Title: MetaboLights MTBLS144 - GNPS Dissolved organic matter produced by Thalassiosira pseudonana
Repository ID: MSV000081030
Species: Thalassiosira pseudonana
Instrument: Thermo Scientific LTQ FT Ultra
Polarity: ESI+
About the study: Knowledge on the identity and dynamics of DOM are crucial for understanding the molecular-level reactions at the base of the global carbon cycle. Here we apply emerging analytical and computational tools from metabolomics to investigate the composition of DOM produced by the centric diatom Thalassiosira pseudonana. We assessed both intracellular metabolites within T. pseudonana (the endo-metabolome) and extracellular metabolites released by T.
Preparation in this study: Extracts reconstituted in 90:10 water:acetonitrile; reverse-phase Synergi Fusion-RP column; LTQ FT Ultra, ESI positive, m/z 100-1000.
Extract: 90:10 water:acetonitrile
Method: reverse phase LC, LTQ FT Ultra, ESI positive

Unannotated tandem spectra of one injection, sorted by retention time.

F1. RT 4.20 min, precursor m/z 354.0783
(278.9427,17%)  (261.0149,4%)  (224.9802,100%)
(207.9157,25%)  (177.0138,18%)  (130.0508,11%)

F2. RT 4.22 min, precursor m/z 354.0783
(278.9929,17%)  (260.9310,4%)  (224.9638,100%)
(207.8659,24%)  (177.0301,19%)  (130.0249,10%)

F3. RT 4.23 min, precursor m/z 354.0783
(278.9850,18%)  (260.9623,4%)  (225.0235,100%)
(207.9582,25%)  (176.9779,21%)  (129.9900,12%)

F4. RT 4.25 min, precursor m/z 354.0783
(278.9978,16%)  (260.9128,4%)  (224.9842,100%)
(207.9048,22%)  (177.0286,19%)  (130.0513,9%)
(122.0324,3%)

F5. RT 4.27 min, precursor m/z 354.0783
(278.9555,19%)  (261.0226,4%)  (224.9861,100%)
(207.9206,23%)  (176.9954,19%)  (130.0216,10%)

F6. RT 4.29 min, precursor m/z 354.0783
(278.9755,18%)  (260.9472,4%)  (225.0085,100%)
(207.9428,19%)  (176.9698,21%)  (130.0369,11%)

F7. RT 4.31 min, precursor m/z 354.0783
(278.9757,17%)  (260.9776,4%)  (224.9740,100%)
(207.9058,23%)  (177.0251,18%)  (130.0336,10%)

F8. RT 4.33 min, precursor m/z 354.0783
(312.8901,4%)  (312.3540,3%)  (278.9665,16%)
(224.9618,100%)  (207.8709,17%)  (177.0121,18%)
(130.0267,9%)

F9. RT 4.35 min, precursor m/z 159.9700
(132.1262,6%)  (119.1621,23%)  (117.9160,66%)
(117.0620,7%)  (115.8969,15%)  (115.0259,13%)
(114.0512,14%)  (112.9992,22%)  (97.9669,100%)
(96.9486,58%)

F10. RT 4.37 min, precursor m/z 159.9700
(141.8829,8%)  (119.0506,23%)  (117.9313,42%)
(116.0485,12%)  (115.0434,14%)  (114.0867,8%)
(113.0352,22%)  (112.0213,8%)  (97.9466,100%)
(96.9938,54%)

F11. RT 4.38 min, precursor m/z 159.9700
(127.9821,9%)  (119.0257,39%)  (117.9617,42%)
(117.0869,9%)  (115.9896,18%)  (114.9472,10%)
(114.0161,12%)  (113.0643,35%)  (97.9667,100%)
(96.9547,63%)

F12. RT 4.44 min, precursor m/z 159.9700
(128.0439,8%)  (118.9921,35%)  (117.9721,53%)
(116.9871,6%)  (116.0421,9%)  (115.0408,8%)
(114.0611,11%)  (111.9903,8%)  (97.9538,100%)
(97.0021,57%)

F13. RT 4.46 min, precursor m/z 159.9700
(119.0652,34%)  (117.9184,47%)  (116.9798,6%)
(115.9604,10%)  (115.0550,12%)  (114.1100,17%)
(113.0190,28%)  (112.1372,6%)  (97.9891,100%)
(96.9857,63%)

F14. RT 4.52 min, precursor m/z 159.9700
(132.1603,7%)  (128.0723,7%)  (119.0919,42%)
(117.9285,56%)  (115.8932,22%)  (114.9795,17%)
(114.0679,15%)  (113.0034,25%)  (97.9919,100%)
(96.9636,55%)

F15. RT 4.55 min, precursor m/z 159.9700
(141.9334,5%)  (118.9928,26%)  (117.9500,41%)
(117.0849,5%)  (116.1091,8%)  (114.9224,9%)
(114.0828,7%)  (113.1540,21%)  (97.9721,100%)
(97.0003,47%)

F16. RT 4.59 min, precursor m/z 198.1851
(161.1541,9%)  (156.9661,100%)  (155.9361,73%)
(155.1547,19%)  (151.8988,10%)  (141.0725,11%)
(138.1342,10%)  (121.0846,8%)  (107.1028,12%)
(95.1202,16%)

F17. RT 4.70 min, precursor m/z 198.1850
(156.9535,100%)  (155.9487,85%)  (155.1197,28%)
(152.1516,14%)  (151.1340,16%)  (141.0552,29%)
(138.0638,15%)  (128.1615,13%)  (100.0699,13%)
(81.0518,15%)

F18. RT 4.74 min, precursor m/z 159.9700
(123.1219,3%)  (119.0610,7%)  (117.9284,48%)
(116.9339,12%)  (115.9653,13%)  (115.0404,8%)
(113.9743,11%)  (113.1259,4%)  (97.9708,100%)
(96.9610,62%)

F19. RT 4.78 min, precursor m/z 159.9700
(129.1239,4%)  (118.9449,10%)  (117.9125,50%)
(116.9659,10%)  (116.0544,10%)  (114.9042,14%)
(114.0301,9%)  (113.0077,8%)  (97.9242,100%)
(96.9954,57%)

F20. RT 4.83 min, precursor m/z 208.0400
(178.9065,11%)  (166.9953,22%)  (162.8960,9%)
(162.0042,8%)  (160.9424,100%)  (151.1265,8%)
(147.0543,6%)  (136.1099,4%)  (133.1219,3%)
(89.0683,5%)

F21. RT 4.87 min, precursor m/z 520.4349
(479.1015,44%)  (478.5323,27%)  (476.3185,72%)
(475.1830,58%)  (474.6748,100%)  (473.7083,35%)
(414.2166,50%)  (413.2756,38%)  (388.2762,36%)
(281.1744,27%)

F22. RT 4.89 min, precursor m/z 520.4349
(492.2180,25%)  (486.8606,26%)  (480.7209,23%)
(478.7037,48%)  (476.6825,23%)  (473.9329,45%)
(465.4802,38%)  (414.2439,59%)  (413.1158,100%)
(393.8134,23%)

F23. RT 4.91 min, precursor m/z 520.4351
(489.2973,16%)  (479.7711,30%)  (479.0107,27%)
(474.9973,34%)  (473.8210,28%)  (448.7200,18%)
(446.6864,35%)  (429.6916,17%)  (413.0661,100%)
(387.9852,19%)

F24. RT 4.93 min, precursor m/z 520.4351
(490.3412,36%)  (478.7324,31%)  (477.7627,26%)
(477.2044,43%)  (474.9585,47%)  (474.0682,33%)
(473.5520,24%)  (472.6679,42%)  (413.2556,100%)
(281.0562,32%)

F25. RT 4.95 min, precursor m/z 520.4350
(479.4784,50%)  (478.6603,58%)  (474.9700,37%)
(474.0509,100%)  (471.8314,55%)  (419.1137,30%)
(414.2610,29%)  (413.3266,70%)  (388.2325,33%)
(355.1254,35%)

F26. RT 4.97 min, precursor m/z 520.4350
(490.9722,12%)  (481.9036,22%)  (474.6644,26%)
(457.7354,11%)  (456.9209,10%)  (430.9461,11%)
(413.2404,100%)  (405.0287,29%)  (378.3843,11%)
(281.0312,31%)

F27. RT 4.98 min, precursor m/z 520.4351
(478.6725,36%)  (475.9638,20%)  (474.8249,38%)
(473.8418,100%)  (462.7677,20%)  (459.3365,16%)
(451.5439,15%)  (448.7003,34%)  (442.9417,16%)
(413.2318,73%)

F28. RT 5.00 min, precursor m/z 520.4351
(488.7330,39%)  (479.7623,70%)  (478.6968,29%)
(476.4086,42%)  (473.7966,57%)  (472.9847,31%)
(455.8105,35%)  (414.1873,43%)  (413.3176,100%)
(346.7714,27%)

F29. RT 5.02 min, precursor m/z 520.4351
(490.9945,16%)  (483.6997,18%)  (479.4753,23%)
(474.9229,43%)  (448.7663,26%)  (416.9269,19%)
(413.1748,100%)  (390.9119,20%)  (375.6852,29%)
(329.8018,18%)

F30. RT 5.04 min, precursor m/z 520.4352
(486.5887,38%)  (484.4671,40%)  (478.8724,59%)
(474.8688,86%)  (473.7771,51%)  (472.8557,68%)
(462.0632,33%)  (414.0695,62%)  (413.1316,100%)
(374.9001,38%)

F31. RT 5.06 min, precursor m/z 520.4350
(484.4138,61%)  (479.6585,25%)  (478.7875,33%)
(476.7404,31%)  (474.8484,32%)  (473.0167,36%)
(470.9896,24%)  (414.1778,56%)  (413.1870,100%)
(387.3812,30%)

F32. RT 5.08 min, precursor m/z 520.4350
(490.2401,48%)  (479.4628,66%)  (478.5847,100%)
(474.7971,32%)  (473.8887,71%)  (471.4786,30%)
(452.7451,28%)  (446.1108,26%)  (388.9110,26%)
(374.3726,59%)

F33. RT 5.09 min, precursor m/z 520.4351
(493.5038,20%)  (479.4219,23%)  (478.6787,16%)
(474.7921,53%)  (473.8691,23%)  (456.5258,21%)
(414.1893,17%)  (413.2690,100%)  (374.9708,18%)
(281.0526,26%)

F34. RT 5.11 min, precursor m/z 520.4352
(483.0792,46%)  (478.6790,70%)  (476.8741,37%)
(475.8063,37%)  (474.8090,89%)  (446.7800,47%)
(430.7267,79%)  (414.4343,53%)  (413.1888,100%)
(281.1291,81%)

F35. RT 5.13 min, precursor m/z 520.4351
(478.7682,37%)  (478.0804,23%)  (475.0417,57%)
(473.9292,63%)  (448.6953,18%)  (414.2518,42%)
(413.3274,100%)  (374.8759,19%)  (318.0788,18%)
(280.8975,16%)

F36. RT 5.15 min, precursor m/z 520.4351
(493.8974,27%)  (478.7148,58%)  (475.3520,35%)
(474.5181,57%)  (473.9695,100%)  (464.8207,24%)
(414.3876,44%)  (413.7750,33%)  (413.2626,72%)
(398.0193,29%)

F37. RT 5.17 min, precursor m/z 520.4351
(479.4118,70%)  (478.8632,47%)  (477.6762,36%)
(476.4204,84%)  (475.0077,41%)  (473.7698,51%)
(466.9901,39%)  (413.2981,100%)  (389.1599,31%)
(343.1509,29%)

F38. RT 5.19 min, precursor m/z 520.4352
(484.8429,20%)  (479.5652,20%)  (478.8734,27%)
(474.7147,43%)  (447.8355,20%)  (414.2432,69%)
(413.2500,100%)  (374.7223,19%)  (371.1987,21%)
(280.9086,27%)

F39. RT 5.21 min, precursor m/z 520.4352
(490.3045,19%)  (478.7037,54%)  (473.7943,71%)
(452.4227,17%)  (437.9768,19%)  (431.1585,33%)
(413.2931,100%)  (373.1641,18%)  (345.3221,21%)
(303.0068,24%)

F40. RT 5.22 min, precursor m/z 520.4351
(478.8807,100%)  (474.9914,25%)  (474.4528,30%)
(473.8887,44%)  (461.1562,35%)  (454.2971,41%)
(414.1698,59%)  (413.1670,34%)  (374.9065,26%)
(280.9835,37%)

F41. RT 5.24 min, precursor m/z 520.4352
(489.7212,22%)  (484.7227,30%)  (478.8941,100%)
(474.8618,29%)  (473.7451,45%)  (455.9858,22%)
(433.5110,28%)  (413.2811,55%)  (398.2094,22%)
(280.8731,28%)

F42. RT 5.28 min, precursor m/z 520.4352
(492.6544,33%)  (479.3923,69%)  (475.5420,45%)
(474.8588,70%)  (474.2371,52%)  (430.4169,44%)
(413.1819,100%)  (375.0159,93%)  (373.1010,37%)
(354.9779,28%)

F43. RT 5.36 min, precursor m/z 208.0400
(178.9949,8%)  (166.8391,32%)  (166.0234,13%)
(164.9435,5%)  (162.8912,6%)  (161.9114,7%)
(160.9566,100%)  (151.1173,7%)

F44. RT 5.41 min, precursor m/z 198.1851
(170.0950,10%)  (161.0198,13%)  (156.8885,100%)
(155.9568,71%)  (152.0404,18%)  (141.0531,22%)
(139.0103,11%)  (107.0120,17%)  (97.0542,18%)
(81.1104,10%)

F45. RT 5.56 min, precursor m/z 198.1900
(168.9025,16%)  (161.0740,13%)  (156.9284,100%)
(155.9421,69%)  (154.9447,19%)  (151.9791,13%)
(141.0299,19%)  (121.1175,11%)  (83.0908,14%)
(69.0875,12%)

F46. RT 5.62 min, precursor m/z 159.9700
(142.0960,7%)  (119.0722,13%)  (117.9379,57%)
(117.0000,12%)  (115.9261,13%)  (115.0014,14%)
(114.0829,10%)  (97.9966,100%)  (96.9508,61%)

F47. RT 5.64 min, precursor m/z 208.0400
(178.9896,6%)  (175.1045,5%)  (168.0063,5%)
(166.7920,34%)  (166.0072,6%)  (163.1684,6%)
(162.0279,11%)  (161.0126,100%)  (151.1000,7%)
(149.0796,7%)

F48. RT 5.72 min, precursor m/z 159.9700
(141.8579,4%)  (127.1498,3%)  (119.0238,13%)
(117.9171,65%)  (116.9440,7%)  (115.9323,18%)
(114.9890,16%)  (114.0055,10%)  (98.0206,100%)
(96.9464,62%)

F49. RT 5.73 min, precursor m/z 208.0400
(179.0006,4%)  (166.8047,36%)  (165.9609,11%)
(164.9745,3%)  (163.0311,9%)  (162.0259,9%)
(160.9917,100%)  (151.0313,6%)  (149.0646,5%)
(133.0023,3%)

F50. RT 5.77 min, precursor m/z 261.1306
(231.0121,6%)  (225.9317,10%)  (220.8506,29%)
(219.8936,100%)  (218.9523,91%)  (218.0708,10%)
(217.0320,9%)  (215.9587,9%)  (215.0760,9%)
(214.0340,6%)

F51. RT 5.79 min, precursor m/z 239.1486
(197.9161,8%)  (196.9541,4%)  (195.0679,14%)
(177.0248,16%)  (151.0408,6%)  (133.1020,100%)
(89.0477,57%)

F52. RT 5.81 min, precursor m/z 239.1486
(197.9414,7%)  (196.9122,4%)  (195.0547,13%)
(177.0648,16%)  (151.0271,8%)  (133.0704,100%)
(89.0654,55%)

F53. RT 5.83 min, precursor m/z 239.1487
(198.0003,12%)  (196.9636,4%)  (195.0706,13%)
(177.0367,17%)  (151.0437,9%)  (133.0718,100%)
(89.0617,58%)

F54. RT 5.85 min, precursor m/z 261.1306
(231.9718,11%)  (230.9574,10%)  (220.8484,31%)
(219.8315,100%)  (218.9369,75%)  (218.0344,8%)
(215.8773,6%)  (214.9830,17%)  (201.0988,7%)
(199.9967,6%)

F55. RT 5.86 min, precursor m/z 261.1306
(224.7956,9%)  (220.8411,13%)  (219.8955,100%)
(218.9110,69%)  (217.9151,10%)  (217.0482,7%)
(215.9168,8%)  (214.9185,4%)  (214.1022,7%)
(201.9208,4%)

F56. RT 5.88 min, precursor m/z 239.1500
(198.9780,5%)  (197.9512,20%)  (197.0753,9%)
(195.1006,14%)  (177.0735,18%)  (151.0933,9%)
(133.0803,100%)  (89.0095,58%)

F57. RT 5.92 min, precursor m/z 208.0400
(178.9261,13%)  (166.9966,37%)  (165.9876,20%)
(165.1239,6%)  (163.0675,5%)  (161.9340,9%)
(160.9747,100%)  (151.1190,7%)  (148.0261,5%)
(131.0856,4%)

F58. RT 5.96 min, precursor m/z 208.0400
(179.8776,6%)  (179.0009,6%)  (177.8619,7%)
(166.9827,43%)  (164.9553,5%)  (164.0417,9%)
(163.1278,9%)  (162.1652,13%)  (160.9561,100%)
(151.0640,4%)

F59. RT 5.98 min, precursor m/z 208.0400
(180.1636,3%)  (178.8707,14%)  (175.8661,3%)
(167.0363,39%)  (165.9113,14%)  (165.1013,6%)
(163.0368,5%)  (162.0388,6%)  (161.0055,100%)
(145.1291,4%)

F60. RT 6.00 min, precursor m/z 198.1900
(161.0836,11%)  (156.9376,100%)  (155.9550,57%)
(155.0922,15%)  (151.9675,10%)  (141.0872,11%)
(137.9728,10%)  (107.1392,12%)  (97.0967,19%)
(69.0924,10%)

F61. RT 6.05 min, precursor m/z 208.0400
(180.1575,5%)  (178.9164,9%)  (166.9851,37%)
(166.1827,30%)  (165.0757,5%)  (163.0229,8%)
(162.0240,10%)  (160.9671,100%)  (151.0450,7%)
(89.0949,3%)

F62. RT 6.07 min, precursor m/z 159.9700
(142.0294,6%)  (131.0272,7%)  (118.9579,17%)
(117.9298,78%)  (117.0471,12%)  (115.9539,17%)
(115.0196,17%)  (114.1120,75%)  (97.9697,100%)
(96.9816,87%)

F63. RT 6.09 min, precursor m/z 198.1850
(198.1821,100%)  (161.1708,5%)  (156.9935,34%)
(155.9188,23%)  (154.9876,3%)  (152.1073,4%)
(142.0106,3%)  (141.1184,4%)  (97.0955,7%)
(83.1067,9%)

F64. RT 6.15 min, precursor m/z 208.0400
(179.0845,7%)  (177.8410,5%)  (166.8554,45%)
(166.0664,21%)  (164.0979,3%)  (163.0417,5%)
(161.9123,9%)  (160.9038,100%)  (145.1698,4%)

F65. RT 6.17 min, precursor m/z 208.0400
(179.0199,11%)  (166.8808,52%)  (165.9465,16%)
(163.9915,3%)  (162.9764,6%)  (162.0491,9%)
(160.9820,100%)  (151.1337,5%)  (133.1655,5%)
(131.1291,4%)

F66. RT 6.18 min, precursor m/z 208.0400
(179.0210,8%)  (178.1091,7%)  (176.0862,5%)
(167.8871,8%)  (166.0325,20%)  (163.0756,6%)
(161.9936,11%)  (161.0159,100%)  (147.0770,5%)
(133.0597,6%)

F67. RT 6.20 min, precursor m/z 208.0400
(180.0982,5%)  (178.9792,7%)  (168.0058,5%)
(165.9109,20%)  (161.9477,11%)  (161.0110,100%)
(151.0037,9%)  (147.0464,11%)  (139.0663,5%)
(133.0775,6%)

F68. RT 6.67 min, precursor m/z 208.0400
(179.0023,8%)  (178.0462,6%)  (166.8697,42%)
(166.0535,19%)  (165.1102,7%)  (163.0182,15%)
(161.9349,7%)  (160.9782,100%)  (149.1479,4%)
(147.1014,3%)

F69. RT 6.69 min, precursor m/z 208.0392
(181.2255,4%)  (179.1223,9%)  (168.1701,4%)
(166.9812,47%)  (166.1732,26%)  (165.1299,4%)
(163.0774,7%)  (162.1215,10%)  (161.0342,100%)
(145.1476,3%)

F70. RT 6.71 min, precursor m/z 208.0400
(179.0464,12%)  (177.9757,10%)  (167.8914,4%)
(166.9584,37%)  (166.1160,27%)  (165.0185,4%)
(163.0752,6%)  (161.9221,8%)  (160.9558,100%)
(151.0007,10%)

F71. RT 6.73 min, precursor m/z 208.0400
(179.0376,8%)  (178.1247,6%)  (166.9519,31%)
(166.1925,26%)  (165.0602,6%)  (163.0000,8%)
(162.1127,9%)  (160.9442,100%)

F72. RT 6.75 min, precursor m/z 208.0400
(178.9805,8%)  (168.0780,6%)  (166.9061,36%)
(165.9014,20%)  (162.9555,7%)  (162.0500,10%)
(160.9644,100%)  (150.9725,5%)  (147.0146,4%)
(89.0044,4%)

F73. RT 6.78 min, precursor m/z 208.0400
(178.8670,15%)  (166.8168,40%)  (165.9316,22%)
(164.9148,4%)  (162.9758,7%)  (161.8766,6%)
(160.9964,100%)  (153.0963,3%)  (150.9740,7%)
(147.0111,3%)

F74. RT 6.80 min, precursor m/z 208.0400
(179.0648,5%)  (173.1471,3%)  (166.8980,56%)
(166.0414,25%)  (165.1762,6%)  (163.0616,6%)
(161.9812,8%)  (161.0246,100%)  (147.0341,9%)
(131.1411,4%)

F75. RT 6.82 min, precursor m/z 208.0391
(179.0673,5%)  (168.0151,6%)  (166.8475,21%)
(166.0690,15%)  (164.9926,7%)  (164.1796,4%)
(163.0146,8%)  (162.0688,14%)  (160.9679,100%)
(132.9998,6%)

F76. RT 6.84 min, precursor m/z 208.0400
(180.9728,3%)  (179.0794,14%)  (177.9157,4%)
(175.0859,5%)  (168.0685,5%)  (166.9272,26%)
(162.9380,7%)  (162.0376,10%)  (160.9155,100%)
(147.1480,4%)

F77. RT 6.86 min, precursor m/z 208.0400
(180.0492,7%)  (178.9789,6%)  (177.9143,12%)
(168.0881,4%)  (166.9085,38%)  (166.0645,22%)
(164.9834,5%)  (163.0833,9%)  (161.9331,11%)
(160.9812,100%)

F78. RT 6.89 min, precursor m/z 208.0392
(179.1106,5%)  (168.0657,9%)  (166.9036,48%)
(165.9723,16%)  (165.0356,11%)  (163.1233,9%)
(162.0615,8%)  (161.0346,100%)  (146.9349,3%)

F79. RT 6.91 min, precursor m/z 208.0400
(178.9958,8%)  (168.0288,5%)  (166.8274,49%)
(166.0677,20%)  (165.0293,4%)  (163.9349,6%)
(163.0484,4%)  (162.0091,5%)  (160.9744,100%)
(151.0763,6%)

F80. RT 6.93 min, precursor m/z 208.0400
(178.9798,5%)  (178.1960,6%)  (175.0409,8%)
(168.0280,10%)  (167.0235,28%)  (165.9324,20%)
(162.9733,10%)  (162.0126,11%)  (160.9596,100%)
(151.0943,5%)

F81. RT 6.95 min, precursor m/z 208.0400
(179.0560,9%)  (167.9763,6%)  (166.8582,50%)
(166.0845,12%)  (165.2125,4%)  (163.1330,7%)
(162.0626,6%)  (160.9885,100%)  (151.0474,4%)
(147.1178,5%)

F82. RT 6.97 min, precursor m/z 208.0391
(179.0232,5%)  (178.0493,5%)  (176.1449,4%)
(167.8451,4%)  (166.8748,34%)  (166.0175,21%)
(163.0809,6%)  (162.0334,5%)  (161.0043,100%)
(150.9826,4%)

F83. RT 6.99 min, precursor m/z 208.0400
(181.2219,5%)  (178.8785,12%)  (178.0789,5%)
(168.0750,9%)  (167.0155,34%)  (166.1488,34%)
(165.0343,8%)  (163.0302,11%)  (161.9207,12%)
(160.9450,100%)

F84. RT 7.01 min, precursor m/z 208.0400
(180.0340,3%)  (179.2202,4%)  (167.0957,37%)
(165.9561,15%)  (164.9698,6%)  (163.0983,9%)
(161.9877,8%)  (160.8952,100%)  (149.0934,5%)
(148.0728,5%)

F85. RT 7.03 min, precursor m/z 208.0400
(181.1058,3%)  (178.8125,4%)  (167.9942,5%)
(167.0096,30%)  (166.1751,24%)  (162.9887,9%)
(161.9820,9%)  (160.9566,100%)  (151.1622,6%)
(133.1098,5%)

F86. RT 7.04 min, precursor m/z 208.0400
(180.1371,5%)  (178.9135,5%)  (166.9377,38%)
(165.0279,8%)  (162.9381,8%)  (162.0776,6%)
(160.9814,100%)  (151.1666,8%)  (148.9995,5%)
(133.1779,7%)

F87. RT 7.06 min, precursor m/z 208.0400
(178.9080,9%)  (177.9922,5%)  (166.8581,47%)
(165.9567,21%)  (165.1098,8%)  (164.0798,6%)
(162.9491,7%)  (162.0960,9%)  (160.9862,100%)
(151.1082,8%)

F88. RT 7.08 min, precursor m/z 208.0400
(177.9930,9%)  (175.0573,9%)  (166.9964,46%)
(166.1306,27%)  (165.1034,10%)  (162.8911,9%)
(161.8550,9%)  (160.9426,100%)  (149.0512,7%)
(133.1594,7%)

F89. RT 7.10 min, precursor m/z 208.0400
(179.0797,16%)  (168.1618,6%)  (166.8352,65%)
(166.0403,29%)  (165.0692,7%)  (162.9377,9%)
(162.0975,10%)  (160.9793,100%)  (151.1319,5%)
(149.0308,6%)

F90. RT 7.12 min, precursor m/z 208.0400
(180.0889,4%)  (179.0923,9%)  (166.8535,50%)
(166.0230,22%)  (164.9996,15%)  (162.9406,4%)
(162.0907,8%)  (160.9478,100%)  (150.9581,6%)
(147.1116,3%)

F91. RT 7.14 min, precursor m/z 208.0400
(178.9830,8%)  (168.0198,5%)  (166.8522,55%)
(165.9949,19%)  (165.0112,7%)  (161.9859,13%)
(160.9550,100%)  (151.1470,8%)  (146.8942,6%)
(131.0819,6%)

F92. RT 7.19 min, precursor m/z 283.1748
(241.9050,10%)  (240.9933,4%)  (239.1226,20%)
(221.0549,3%)  (195.0833,16%)  (177.0846,51%)
(133.0432,100%)  (89.1120,51%)

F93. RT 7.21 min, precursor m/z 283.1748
(241.8242,10%)  (240.8107,4%)  (239.1178,22%)
(221.0596,3%)  (195.0436,18%)  (177.1275,56%)
(133.0764,100%)  (89.1124,59%)

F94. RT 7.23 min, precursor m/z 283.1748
(241.7985,16%)  (240.8576,7%)  (239.0831,21%)
(221.0989,7%)  (195.1669,16%)  (177.0328,53%)
(133.0959,100%)  (89.0439,63%)

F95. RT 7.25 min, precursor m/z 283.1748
(247.2444,4%)  (242.8441,5%)  (241.8429,26%)
(240.9205,8%)  (238.9982,15%)  (221.0494,7%)
(195.0427,13%)  (177.0596,43%)  (133.0610,100%)
(89.0668,54%)

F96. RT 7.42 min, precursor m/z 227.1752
(209.1074,4%)  (191.9141,4%)  (185.9439,10%)
(184.9354,12%)  (139.0703,100%)  (127.0226,67%)
(121.9752,3%)  (117.1493,24%)  (110.0400,17%)

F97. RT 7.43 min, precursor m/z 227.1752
(209.2098,5%)  (192.1503,7%)  (185.9565,6%)
(184.9147,7%)  (139.0388,100%)  (127.1036,69%)
(122.1493,4%)  (117.1534,25%)  (110.0382,19%)
(96.1061,13%)

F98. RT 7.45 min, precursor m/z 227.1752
(209.1744,5%)  (192.2200,6%)  (191.0840,4%)
(185.9007,8%)  (184.9301,6%)  (139.0445,100%)
(127.0730,62%)  (117.1486,21%)  (110.0273,19%)

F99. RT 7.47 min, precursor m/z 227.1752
(209.1739,5%)  (192.1423,6%)  (186.0351,5%)
(184.9341,7%)  (139.0490,100%)  (127.0608,59%)
(117.1437,19%)  (110.0429,17%)  (96.1113,13%)
(82.0958,4%)

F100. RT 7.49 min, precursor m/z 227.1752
(209.2133,4%)  (192.2044,6%)  (185.8335,8%)
(184.8921,12%)  (139.0822,100%)  (127.0335,71%)
(122.0743,6%)  (110.0402,20%)  (96.1228,13%)
(83.1029,13%)

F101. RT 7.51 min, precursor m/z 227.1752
(209.2425,3%)  (191.1099,3%)  (185.8967,9%)
(184.9709,10%)  (139.1083,44%)  (127.0538,30%)
(110.1398,9%)  (100.1265,100%)  (96.1165,6%)

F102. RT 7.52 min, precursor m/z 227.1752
(209.2596,3%)  (192.0786,3%)  (191.1524,4%)
(185.9319,10%)  (184.9421,13%)  (139.0724,40%)
(127.0325,24%)  (110.0443,5%)  (100.1332,100%)
(83.0880,5%)

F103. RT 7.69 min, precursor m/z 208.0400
(178.9291,14%)  (178.0795,9%)  (166.8997,60%)
(166.0714,27%)  (165.0578,8%)  (164.0513,7%)
(162.9269,10%)  (162.0730,13%)  (160.9821,100%)
(151.0094,6%)

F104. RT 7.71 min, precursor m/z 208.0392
(180.1713,7%)  (179.0519,14%)  (166.8258,71%)
(165.9376,18%)  (164.0199,7%)  (162.0001,10%)
(161.0016,100%)  (152.1229,9%)  (151.0632,9%)
(148.9782,7%)

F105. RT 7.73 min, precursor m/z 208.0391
(178.8811,10%)  (178.1265,6%)  (166.8246,63%)
(166.0277,42%)  (164.9886,12%)  (164.0884,5%)
(163.0110,12%)  (160.9311,100%)  (151.1064,7%)
(132.9924,6%)

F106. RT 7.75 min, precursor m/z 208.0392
(180.0411,7%)  (179.0498,6%)  (178.1279,9%)
(166.8694,50%)  (165.9492,33%)  (164.1673,7%)
(163.0217,6%)  (162.0246,10%)  (160.9697,100%)
(151.1136,5%)

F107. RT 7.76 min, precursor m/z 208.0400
(177.9517,5%)  (166.8817,52%)  (166.0929,29%)
(165.0010,12%)  (163.1074,9%)  (162.0156,8%)
(160.9720,100%)  (151.0580,5%)  (145.1633,6%)
(130.9875,4%)

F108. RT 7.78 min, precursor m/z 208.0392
(179.0979,7%)  (166.8707,61%)  (165.9768,21%)
(165.1559,9%)  (163.1166,9%)  (161.9254,19%)
(160.9975,100%)  (151.0288,10%)  (148.0467,6%)
(89.1205,5%)

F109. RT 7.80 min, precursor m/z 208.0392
(179.1965,8%)  (177.9424,8%)  (167.9685,10%)
(166.9133,66%)  (165.9941,35%)  (162.9893,6%)
(162.0049,15%)  (161.0205,100%)  (152.0571,7%)
(148.0717,9%)

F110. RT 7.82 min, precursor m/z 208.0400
(179.0720,5%)  (167.7972,5%)  (166.8021,71%)
(165.9821,26%)  (163.0752,7%)  (162.0461,8%)
(160.9899,100%)  (158.0986,4%)  (151.1251,6%)
(148.0628,7%)

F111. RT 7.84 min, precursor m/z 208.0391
(181.2211,6%)  (179.0573,9%)  (166.8935,50%)
(166.0083,26%)  (165.1302,5%)  (162.9792,8%)
(162.0404,10%)  (160.9840,100%)  (151.1819,5%)
(147.9690,8%)

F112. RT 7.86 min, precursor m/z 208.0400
(178.8672,7%)  (177.8966,6%)  (175.0763,8%)
(166.9840,50%)  (166.1308,37%)  (165.1093,10%)
(163.0838,8%)  (162.0212,16%)  (160.9346,100%)
(148.0937,11%)

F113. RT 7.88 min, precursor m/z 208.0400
(178.8753,9%)  (167.9335,5%)  (166.9914,40%)
(165.9435,22%)  (165.0513,7%)  (163.0953,6%)
(162.0002,12%)  (160.9803,100%)  (147.9111,7%)
(133.1372,5%)

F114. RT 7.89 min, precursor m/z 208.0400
(179.1440,4%)  (171.9347,4%)  (166.8590,53%)
(166.0263,27%)  (163.1016,5%)  (162.0071,7%)
(161.0455,100%)  (150.9877,4%)  (148.1444,8%)
(145.1794,4%)

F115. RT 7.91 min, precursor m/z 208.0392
(179.0674,5%)  (178.2306,5%)  (174.8429,5%)
(166.8579,60%)  (165.9945,22%)  (165.0631,6%)
(162.1260,7%)  (160.9556,100%)  (148.0150,6%)
(133.0438,7%)

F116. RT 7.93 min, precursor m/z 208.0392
(179.0735,7%)  (178.1961,7%)  (168.0985,6%)
(166.9380,68%)  (166.1065,51%)  (165.1435,15%)
(162.9788,5%)  (161.9971,8%)  (161.0002,100%)
(148.9576,7%)

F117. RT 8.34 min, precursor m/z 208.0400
(166.7970,19%)  (166.0324,14%)  (165.0811,77%)
(164.0786,100%)  (163.0228,4%)  (162.0413,12%)
(160.9887,32%)  (146.9960,7%)

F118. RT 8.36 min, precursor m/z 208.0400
(178.9292,3%)  (166.8327,26%)  (165.9359,18%)
(165.1051,83%)  (164.0639,100%)  (163.0680,5%)
(162.0502,12%)  (160.9986,29%)  (147.0591,6%)
